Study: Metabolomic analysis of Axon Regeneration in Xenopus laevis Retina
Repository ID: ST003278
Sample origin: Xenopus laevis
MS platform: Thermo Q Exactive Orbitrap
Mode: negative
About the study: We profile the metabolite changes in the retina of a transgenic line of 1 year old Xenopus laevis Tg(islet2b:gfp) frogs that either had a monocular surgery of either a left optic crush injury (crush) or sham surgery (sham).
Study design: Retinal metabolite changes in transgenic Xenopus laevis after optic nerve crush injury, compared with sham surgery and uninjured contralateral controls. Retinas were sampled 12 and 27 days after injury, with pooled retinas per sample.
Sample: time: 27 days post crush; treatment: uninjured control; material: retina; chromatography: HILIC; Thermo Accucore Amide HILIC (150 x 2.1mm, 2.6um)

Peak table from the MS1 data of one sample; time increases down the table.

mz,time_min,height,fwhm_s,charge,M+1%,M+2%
174.9554,9.97,1.0e4,4,-,-,-
158.9777,9.97,9.5e3,4,-,-,-
248.9605,9.97,7.6e3,4,-,-,-
127.0002,9.97,6.1e3,4,-,-,-
102.9556,9.97,5.4e3,4,-,-,-
128.9585,9.97,5.0e3,4,-,-,-
82.9706,9.97,4.4e3,4,-,-,-
170.9435,9.97,3.7e3,5,-,-,-
226.9657,9.97,3.2e3,4,-,-,-
172.0872,10.11,3.3e4,4,-,-,-
174.9553,10.11,2.2e4,6,-,-,-
105.0181,10.11,2.2e4,5,-,-,-
80.9735,10.11,1.3e4,6,-,-,-
208.0642,10.11,1.2e4,6,-,-,-
119.0338,10.11,7.8e3,6,-,-,-
127.0002,10.11,7.4e3,7,-,-,-
128.9585,10.11,4.3e3,7,-,-,-
119.0339,10.22,3.2e3,5,-,-,-
80.9736,10.34,3.3e4,6,-,-,-
105.0176,10.34,2.7e3,6,-,-,-
174.9554,10.39,4.6e4,4,-,-,-
190.9278,10.39,4.6e4,7,-,-,-
180.9724,10.39,2.8e4,4,-,-,-
127.0002,10.39,1.5e4,4,-,-,-
119.0338,10.39,1.4e4,7,-,-,-
248.9604,10.39,9.7e3,4,-,-,-
128.9584,10.39,7.8e3,8,-,-,-
172.0873,10.46,4.4e4,7,-,-,-
174.9554,10.46,3.9e4,4,-,-,-
180.9724,10.46,2.6e4,3,-,-,-
119.0338,10.46,1.4e4,4,-,-,-
248.9604,10.46,1.2e4,3,-,-,-
330.9639,10.46,2.4e3,8,-,-,-
208.0643,10.48,1.9e4,10,-,-,-
102.9556,10.48,1.0e4,6,-,-,-
316.9480,10.48,3.5e3,4,-,-,-
87.7124,10.52,2.3e3,8,-,-,-
190.9278,10.60,4.7e4,9,-,-,-
204.9436,10.60,2.7e4,9,-,-,-
421.2268,10.60,9.2e3,12,-,-,-
134.8636,10.64,4.7e3,6,-,-,-
91.0009,10.64,3.2e3,7,-,-,-
82.9706,10.67,1.7e4,6,-,-,-
134.8640,10.67,1.3e4,6,-,-,-
92.0057,10.67,1.0e4,6,-,-,-
82.9528,10.67,7.1e3,9,-,-,-
140.9851,10.67,5.0e3,7,-,-,-
194.9881,10.67,4.8e3,6,-,-,-
316.9480,10.67,4.3e3,9,-,-,-
94.9893,10.67,4.3e3,10,-,-,-
170.9434,10.67,4.1e3,14,-,-,-
113.9878,10.67,4.1e3,7,-,-,-
238.9315,10.67,2.6e3,18,-,-,-
166.9235,10.67,2.6e3,7,-,-,-
84.9499,10.67,2.4e3,7,-,-,-
107.9926,10.67,2.3e3,9,-,-,-
196.9465,10.67,2.3e3,6,-,-,-
174.9553,10.69,5.0e4,5,-,-,-
105.0181,10.69,4.4e4,6,1,4,-
172.0872,10.69,3.6e4,4,-,-,-
180.9723,10.69,2.5e4,5,-,-,-
188.9711,10.69,1.8e4,7,-,-,-
132.8668,10.69,1.7e4,6,-,-,-
208.0642,10.69,1.7e4,6,1,10,33
127.0002,10.69,1.3e4,6,-,-,-
119.0338,10.69,1.2e4,8,-,-,-
248.9604,10.69,1.2e4,6,-,-,-
242.9434,10.69,1.0e4,6,-,-,-
128.9585,10.69,6.7e3,10,-,-,-
218.0931,10.69,5.3e3,17,-,-,-
202.9869,10.69,3.6e3,7,-,-,-
158.9902,10.69,2.3e3,13,-,-,-
174.9554,10.81,4.7e4,5,-,-,-
164.8353,10.81,3.9e4,5,-,-,-
172.0872,10.81,3.6e4,5,-,-,-
105.0181,10.81,2.7e4,6,-,-,-
132.8668,10.81,2.5e4,5,-,-,-
188.9711,10.81,2.5e4,5,-,-,-
190.9278,10.81,2.1e4,6,-,-,-
208.0643,10.81,1.9e4,5,-,-,-
127.0002,10.81,1.6e4,7,-,-,-
119.0338,10.81,1.6e4,6,-,-,-
204.9436,10.81,1.2e4,6,-,-,-
242.9434,10.81,1.1e4,5,-,-,-
180.8990,10.81,8.0e3,6,-,-,-
102.9556,10.81,7.6e3,5,-,-,-
421.2268,10.81,7.0e3,5,-,-,-
256.9593,10.81,6.9e3,5,-,-,-
128.9585,10.81,6.6e3,7,-,-,-
136.8621,10.81,5.7e3,7,-,-,-
235.0835,10.81,5.6e3,5,-,-,-
208.9341,10.81,4.9e3,10,-,-,-
189.9309,10.81,4.3e3,8,-,-,-
262.9762,10.81,3.9e3,20,-,-,-
105.9592,10.81,3.6e3,8,-,-,-
130.9562,10.81,2.6e3,10,-,-,-
180.9724,10.83,2.3e4,6,-,-,-
248.9604,10.85,1.1e4,7,-,-,-
134.8638,10.85,5.6e3,6,-,-,-
316.9479,10.85,4.0e3,9,-,-,-
91.0024,10.99,3.9e4,5,-,-,-
174.9554,10.99,3.7e4,7,-,-,-
132.8668,10.99,2.6e4,7,-,-,-
172.0873,10.99,2.6e4,5,-,-,-
180.9724,10.99,2.5e4,4,-,-,-
119.0339,10.99,1.5e4,6,-,-,-
127.0002,10.99,1.3e4,4,-,-,-
208.0642,10.99,1.2e4,8,-,-,-
248.9605,10.99,1.2e4,6,-,-,-
316.9479,10.99,4.0e3,5,-,-,-
262.9762,10.99,3.5e3,5,-,-,-
174.9554,11.11,4.1e4,5,-,-,-
172.0872,11.11,3.5e4,7,-,-,-
208.0643,11.11,2.3e4,4,-,-,-
180.9723,11.11,2.3e4,4,-,-,-
119.0339,11.11,2.0e4,7,-,-,-
134.8639,11.11,1.5e4,6,-,-,-
248.9605,11.11,8.5e3,8,-,-,-
194.9881,11.11,4.3e3,9,-,-,-
127.0002,11.14,1.5e4,6,-,-,-
128.9585,11.14,6.5e3,7,-,-,-
190.9279,11.34,3.5e4,10,-,-,-
204.9437,11.34,2.9e4,13,-,-,-
132.8668,11.34,2.4e4,5,-,-,-
134.8639,11.34,1.9e4,6,-,-,-
102.9556,11.34,1.7e4,4,-,-,-
421.2269,11.34,1.3e4,15,1,20,-
82.9528,11.34,1.3e4,6,-,-,-
158.8459,11.34,1.2e4,6,-,-,-
189.9310,11.34,8.1e3,13,-,-,-
105.9592,11.34,6.6e3,7,-,-,-
182.8960,11.34,4.4e3,16,-,-,-
265.1481,11.34,3.7e3,10,-,-,-
325.1845,11.34,2.3e3,14,-,-,-
270.9750,11.34,2.1e3,10,-,-,-
82.9706,11.37,2.6e4,9,-,-,-
218.0932,11.37,5.5e3,8,-,-,-
194.9882,11.41,5.1e3,12,-,-,-
96.9863,11.41,4.8e3,10,-,-,-
158.9902,11.41,2.2e3,14,-,-,-
174.9554,11.42,4.8e4,8,-,-,-
132.8668,11.42,4.0e4,7,-,-,-
180.9724,11.42,2.3e4,3,-,-,-
136.8621,11.42,1.2e4,8,-,-,-
242.9434,11.42,9.8e3,17,-,-,-
210.0613,11.42,9.7e3,7,-,-,-
164.9265,11.42,9.3e3,13,-,-,-
235.0835,11.42,8.2e3,8,-,-,-
140.9851,11.42,7.2e3,10,-,-,-
170.9435,11.42,7.0e3,13,-,-,-
256.9593,11.42,6.9e3,13,-,-,-
126.8799,11.42,4.8e3,10,-,-,-
158.9777,11.42,4.7e3,13,-,-,-
218.9631,11.42,4.1e3,10,-,-,-
178.9423,11.42,3.8e3,10,-,-,-
324.9468,11.42,3.2e3,8,-,-,-
172.8295,11.42,3.0e3,8,-,-,-
135.9700,11.42,2.7e3,10,-,-,-
334.9023,11.42,2.3e3,8,-,-,-
172.9405,11.42,2.2e3,13,-,-,-
326.9035,11.42,2.2e3,10,-,-,-
142.9808,11.42,2.2e3,6,-,-,-
170.8701,11.46,2.7e4,13,-,-,-
188.9712,11.46,2.2e4,14,-,-,-
119.0339,11.46,2.1e4,6,-,-,-
172.8672,11.46,1.7e4,13,-,-,-
180.8990,11.46,1.4e4,13,-,-,-
82.9528,11.46,1.4e4,3,-,-,-
94.9893,11.46,1.4e4,10,-,-,-
184.8859,11.46,1.2e4,13,-,-,-
91.0006,11.46,7.5e3,6,-,-,-
258.9160,11.46,7.5e3,13,-,-,-
84.9499,11.46,5.5e3,8,-,-,-
107.9927,11.46,3.9e3,13,-,-,-
232.9145,11.46,2.7e3,13,-,-,-
286.9474,11.46,2.6e3,4,-,-,-
179.9021,11.46,2.4e3,8,-,-,-
208.0643,11.48,3.2e4,8,-,-,-
134.8639,11.48,2.1e4,6,-,-,-
195.8103,11.48,1.5e4,5,-,-,-
166.8324,11.48,9.3e3,10,-,-,-
248.9605,11.48,9.0e3,7,-,-,-
92.9268,11.48,7.1e3,10,-,-,-
170.8325,11.48,6.6e3,13,-,-,-
105.9592,11.48,6.5e3,6,-,-,-
187.8603,11.48,6.2e3,20,-,-,-
163.8387,11.48,5.9e3,10,-,-,-
262.9762,11.48,3.4e3,16,-,-,-
316.9480,11.48,3.3e3,9,-,-,-
189.8575,11.48,3.2e3,10,-,-,-
196.9465,11.48,2.5e3,10,-,-,-
330.9639,11.48,2.3e3,24,-,-,-
208.9342,11.51,2.1e4,4,-,-,-
210.9312,11.51,8.8e3,9,-,-,-
159.8443,11.51,5.3e3,10,-,-,-
132.8668,11.58,3.7e4,4,-,-,-
134.8639,11.58,2.2e4,5,-,-,-
180.9724,11.60,1.4e4,6,-,-,-
80.9735,11.60,1.2e4,5,-,-,-
188.9711,11.61,7.7e3,7,-,-,-
96.9589,11.61,2.2e3,8,-,-,-
134.8640,11.67,3.8e4,5,-,-,-
174.9554,11.67,3.2e4,5,-,-,-
82.9707,11.67,3.1e4,5,-,-,-
170.8701,11.67,3.0e4,5,-,-,-
190.9279,11.67,3.0e4,6,-,-,-
102.9556,11.67,2.5e4,3,-,-,-
119.0339,11.67,2.4e4,4,-,-,-
204.9437,11.67,2.0e4,5,-,-,-
172.8672,11.67,1.9e4,3,-,-,-
163.8387,11.67,1.8e4,5,-,-,-
127.0002,11.67,1.8e4,5,-,-,-
208.9342,11.67,1.7e4,4,-,-,-
136.8621,11.67,1.7e4,5,-,-,-
184.8859,11.67,1.4e4,7,-,-,-
180.8990,11.67,1.3e4,7,-,-,-
128.9585,11.67,1.3e4,5,-,-,-
92.9268,11.67,1.2e4,7,-,-,-
194.9148,11.67,9.9e3,6,-,-,-
248.9605,11.67,9.6e3,5,-,-,-
170.9435,11.67,8.6e3,6,-,-,-
186.8830,11.67,8.4e3,7,-,-,-
189.9310,11.67,7.9e3,6,-,-,-
140.9852,11.67,7.9e3,5,-,-,-
94.9238,11.67,7.7e3,5,-,-,-
159.8443,11.67,7.7e3,6,-,-,-
258.9160,11.67,6.7e3,8,-,-,-
242.9435,11.67,6.4e3,5,-,-,-
170.8325,11.67,6.1e3,4,-,-,-
421.2271,11.67,5.7e3,6,-,-,-
136.8609,11.67,5.6e3,7,-,-,-
210.9313,11.67,5.5e3,5,-,-,-
262.9763,11.67,5.4e3,6,-,-,-
130.9563,11.67,5.3e3,7,-,-,-
203.9468,11.67,5.0e3,9,-,-,-
248.8871,11.67,4.7e3,7,-,-,-
256.9594,11.67,4.7e3,7,-,-,-
155.8732,11.67,4.6e3,5,-,-,-
126.8799,11.67,4.5e3,10,-,-,-
202.9870,11.67,4.4e3,9,-,-,-
158.9777,11.67,4.2e3,10,-,-,-
178.9423,11.67,4.0e3,7,-,-,-
179.9021,11.67,3.8e3,6,-,-,-
238.9315,11.67,3.5e3,9,-,-,-
232.9146,11.67,3.0e3,9,-,-,-
136.9089,11.67,2.8e3,7,-,-,-
196.9464,11.67,2.8e3,7,-,-,-
172.9405,11.67,2.6e3,12,-,-,-
325.1847,11.67,2.5e3,8,-,-,-
162.9117,11.67,2.3e3,5,-,-,-
381.1604,11.67,2.2e3,16,-,-,-
265.1481,11.67,2.2e3,7,-,-,-
137.0082,11.67,2.2e3,9,-,-,-
94.9893,11.68,1.2e4,8,-,-,-
194.9882,11.68,5.3e3,4,-,-,-
257.8192,11.84,2.8e4,3,-,-,-
255.8221,11.84,2.5e4,3,-,-,-
187.8603,11.84,1.7e4,7,-,-,-
189.8574,11.84,1.0e4,6,-,-,-
193.8150,11.84,8.7e3,7,-,-,-
159.8443,11.84,4.2e3,9,-,-,-
256.9195,11.84,2.2e3,20,-,-,-
82.9528,11.86,4.1e4,5,-,-,-
201.8015,11.86,2.1e4,7,-,-,-
259.8163,11.86,9.3e3,6,-,-,-
84.9499,11.89,3.7e4,5,-,-,-
158.8459,11.91,3.5e4,5,-,-,-
187.8604,11.91,3.0e4,5,-,-,-
180.9724,11.91,2.4e4,4,-,-,-
190.9279,11.91,2.3e4,4,-,-,-
170.8701,11.91,2.3e4,4,-,-,-
204.9436,11.91,2.2e4,5,-,-,-
136.8621,11.91,1.9e4,7,-,-,-
189.8575,11.91,1.7e4,5,-,-,-
119.0339,11.91,1.7e4,5,-,-,-
166.8324,11.91,1.6e4,4,-,-,-
127.0002,11.91,1.6e4,4,-,-,-
172.8671,11.91,1.5e4,4,-,-,-
180.8990,11.91,1.3e4,6,-,-,-
174.9554,11.91,1.3e4,4,-,-,-
128.9585,11.91,1.3e4,4,-,-,-
184.8858,11.91,1.0e4,5,-,-,-
92.9268,11.91,9.3e3,5,-,-,-
248.9604,11.91,8.9e3,4,-,-,-
188.9712,11.91,7.9e3,4,-,-,-
194.9148,11.91,7.1e3,9,-,-,-
186.8829,11.91,7.0e3,8,-,-,-
107.9927,11.91,6.4e3,4,-,-,-
194.9881,11.91,6.1e3,4,-,-,-
170.9435,11.91,5.7e3,6,-,-,-
286.0810,11.91,5.5e3,9,1,18,-
94.9238,11.91,5.5e3,5,-,-,-
262.9762,11.91,5.0e3,5,-,-,-
105.9592,11.91,4.8e3,7,-,-,-
94.9893,11.91,4.7e3,5,-,-,-
104.9527,11.91,4.7e3,8,-,-,-
162.8344,11.91,4.4e3,7,-,-,-
138.8591,11.91,4.4e3,6,-,-,-
140.9851,11.91,4.1e3,7,-,-,-
189.9310,11.91,4.0e3,9,-,-,-
140.9118,11.91,3.7e3,18,-,-,-
119.9459,11.91,3.3e3,7,-,-,-
128.8770,11.91,3.2e3,12,-,-,-
113.9878,11.91,3.0e3,7,-,-,-
190.8940,11.91,3.0e3,7,-,-,-
142.9088,11.91,2.3e3,17,-,-,-
162.9117,11.91,2.1e3,13,-,-,-
126.8799,11.93,5.2e3,10,-,-,-
146.9650,11.93,2.5e3,15,-,-,-
187.8604,11.98,4.3e4,4,-,-,-
189.8575,11.98,3.2e4,4,-,-,-
190.9279,11.98,2.4e4,4,-,-,-
218.9595,11.98,7.3e3,9,-,-,-
135.9699,11.98,7.2e3,8,-,-,-
148.0064,11.98,6.6e3,4,-,-,-
157.8716,11.98,5.4e3,5,-,-,-
238.9316,11.98,3.2e3,21,-,-,-
200.8049,11.98,2.7e3,12,-,-,-
123.9009,11.98,2.5e3,13,-,-,-
789.3460,11.98,2.3e3,21,-,-,-
166.9147,11.98,2.1e3,6,-,-,-
87.7069,11.98,2.1e3,12,-,-,-
187.8607,12.02,2.2e4,5,-,-,-
158.9902,12.02,8.9e3,35,-,-,-
212.9788,12.02,7.4e3,40,-,-,-
209.8333,12.02,5.3e3,5,-,-,-
244.9854,12.02,4.7e3,29,-,-,-
107.9926,12.02,4.6e3,4,-,-,-
126.9348,12.02,4.2e3,5,-,-,-
178.9766,12.02,2.5e3,4,-,-,-
128.9319,12.02,2.2e3,16,-,-,-
92.0058,12.07,3.6e4,4,-,-,-
190.9279,12.07,3.2e4,4,-,-,-
82.9706,12.07,3.1e4,8,-,-,-
170.8701,12.07,2.6e4,3,-,-,-
204.9437,12.07,2.5e4,5,-,-,-
119.0339,12.07,2.2e4,5,-,-,-
180.9724,12.07,2.1e4,5,-,-,-
93.0067,12.07,1.7e4,5,-,-,-
128.9586,12.07,1.5e4,4,-,-,-
174.9554,12.07,1.5e4,8,-,-,-
172.8672,12.07,1.4e4,4,-,-,-
94.9893,12.07,1.4e4,6,-,-,-
127.0002,12.07,1.4e4,4,-,-,-
218.9595,12.07,8.1e3,5,-,-,-
94.9238,12.07,7.8e3,5,-,-,-
258.9161,12.07,5.6e3,15,-,-,-
182.8961,12.07,4.9e3,5,-,-,-
191.8545,12.07,4.8e3,5,-,-,-
248.8871,12.07,4.3e3,6,-,-,-
129.9748,12.07,4.2e3,4,-,-,-
140.9851,12.07,4.1e3,6,-,-,-
137.0082,12.07,3.7e3,14,-,-,-
96.9864,12.07,3.3e3,8,-,-,-
88.0027,12.07,3.1e3,6,-,-,-
150.9407,12.07,2.6e3,19,-,-,-
196.9465,12.07,2.4e3,14,-,-,-
135.0748,12.07,2.2e3,21,-,-,-
235.0835,12.09,4.6e4,9,-,-,-
187.8604,12.09,4.4e4,4,-,-,-
134.8649,12.09,4.0e4,10,-,-,-
158.8459,12.09,3.1e4,4,-,-,-
189.8575,12.09,3.0e4,4,-,-,-
166.8324,12.09,1.6e4,4,-,-,-
155.8732,12.09,1.0e4,12,-,-,-
248.9605,12.09,8.8e3,5,-,-,-
138.8591,12.09,4.5e3,6,-,-,-
344.9793,12.09,4.3e3,10,-,-,-
105.9593,12.09,3.9e3,5,-,-,-
157.8716,12.09,3.4e3,4,-,-,-
159.8778,12.09,2.9e3,4,-,-,-
162.9816,12.16,3.4e3,27,-,-,-
190.9279,12.17,3.6e4,4,-,-,-
170.8701,12.17,3.2e4,4,-,-,-
158.8459,12.17,3.2e4,4,-,-,-
204.9436,12.17,2.9e4,5,-,-,-
189.8574,12.17,2.7e4,3,-,-,-
180.9724,12.17,2.2e4,4,-,-,-
127.0002,12.17,1.8e4,4,-,-,-
180.8990,12.17,1.5e4,5,-,-,-
119.0339,12.17,1.5e4,3,-,-,-
184.8858,12.17,1.5e4,5,-,-,-
163.8387,12.17,1.3e4,4,-,-,-
161.8416,12.17,1.2e4,4,-,-,-
186.8830,12.17,9.8e3,5,-,-,-
194.9148,12.17,9.4e3,5,-,-,-
218.9594,12.17,8.9e3,5,-,-,-
188.9711,12.17,8.2e3,5,-,-,-
194.9882,12.17,6.9e3,5,-,-,-
258.9160,12.17,6.6e3,5,-,-,-
129.9748,12.17,5.1e3,5,-,-,-
262.9762,12.17,4.7e3,5,-,-,-
167.9309,12.17,4.3e3,8,-,-,-
185.8651,12.17,3.7e3,21,-,-,-
272.9318,12.17,3.5e3,10,-,-,-
262.9029,12.17,3.5e3,13,-,-,-
168.8747,12.17,2.4e3,14,-,-,-
270.0653,12.17,2.2e3,32,-,-,-
264.9346,12.17,2.1e3,16,-,-,-
105.0181,12.19,4.7e4,4,-,-,-
